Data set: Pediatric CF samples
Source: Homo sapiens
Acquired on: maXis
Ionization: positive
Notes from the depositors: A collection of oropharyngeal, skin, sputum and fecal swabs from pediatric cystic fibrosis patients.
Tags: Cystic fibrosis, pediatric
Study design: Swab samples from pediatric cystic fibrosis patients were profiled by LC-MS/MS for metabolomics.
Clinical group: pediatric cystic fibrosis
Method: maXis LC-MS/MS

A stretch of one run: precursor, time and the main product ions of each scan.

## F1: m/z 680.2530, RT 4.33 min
strong (>30%): 365.134 337.102
medium (5-30%): 366.136 338.106
weak (<5%): 367.144

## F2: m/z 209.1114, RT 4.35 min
strong (>30%): 105.028
medium (5-30%): 204.012 177.048 173.054 168.021 165.039 151.117 151.063 149.057 148.095 147.111 147.084 145.065 121.061 109.058 106.033 105.067 103.048 93.066 82.037 77.032

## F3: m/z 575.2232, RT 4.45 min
strong (>30%): 365.134
medium (5-30%): 366.135 337.100 261.107
weak (<5%): 338.105 335.178 233.079

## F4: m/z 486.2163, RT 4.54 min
strong (>30%): 463.043 426.225 385.095 358.144 337.100 336.250 335.094 317.162 305.071 286.115 280.078 279.151 277.108 263.158 249.046 217.098 213.092 207.059 192.073 184.091 179.070 173.074 137.095 133.084 123.001 108.038 107.086 107.035

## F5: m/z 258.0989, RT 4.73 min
strong (>30%): 163.071 105.029
medium (5-30%): 225.030 199.057 107.036
weak (<5%): 243.099 231.081 219.009 215.001 197.014 181.105 164.077 164.061 161.064 161.027 145.100 135.042 133.062 131.005 127.039 77.031

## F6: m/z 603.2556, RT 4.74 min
strong (>30%): 365.134
medium (5-30%): 366.138 261.107
weak (<5%): 367.137 338.098 337.106 243.097 163.071

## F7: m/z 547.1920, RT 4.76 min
strong (>30%): 337.102
medium (5-30%): 338.106 307.145 261.105 233.074
weak (<5%): 307.183

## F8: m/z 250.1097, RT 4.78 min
strong (>30%): 240.076 239.071 201.039 199.043 105.028
medium (5-30%): 248.103 241.070 223.070 222.066 221.064 219.033 213.059 204.058 203.049 200.041 199.114 197.006 193.092 181.103 181.032 175.078 163.076 163.021 143.083 135.043 119.029 118.071 107.079

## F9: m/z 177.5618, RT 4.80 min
strong (>30%): 151.024 105.029
medium (5-30%): 159.046 153.037 149.006 138.089 135.034 133.010 130.995 114.998 112.989 105.064
weak (<5%): 147.048

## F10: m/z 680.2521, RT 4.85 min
strong (>30%): 365.135 337.103
medium (5-30%): 367.140 366.140 338.105
weak (<5%): 243.096

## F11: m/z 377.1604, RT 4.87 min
strong (>30%): 313.094 295.084 258.099 215.019 197.080
medium (5-30%): 296.088 277.073 259.105 255.051 249.094 237.042 233.029 209.065 206.085 197.008 191.056 178.997 160.988 145.064 136.061 105.029
weak (<5%): 314.095 289.132 216.027 207.048 185.062 177.063 163.072

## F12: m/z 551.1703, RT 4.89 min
strong (>30%): 331.059 313.094 295.082 215.018
medium (5-30%): 515.186 417.122 333.061 332.066 315.156 314.096 313.142 313.051 296.083 295.132 277.072 262.113 261.108 255.054 219.016 216.023 197.009 179.000 160.987
weak (<5%): 400.102 334.059 329.174 245.076 163.073
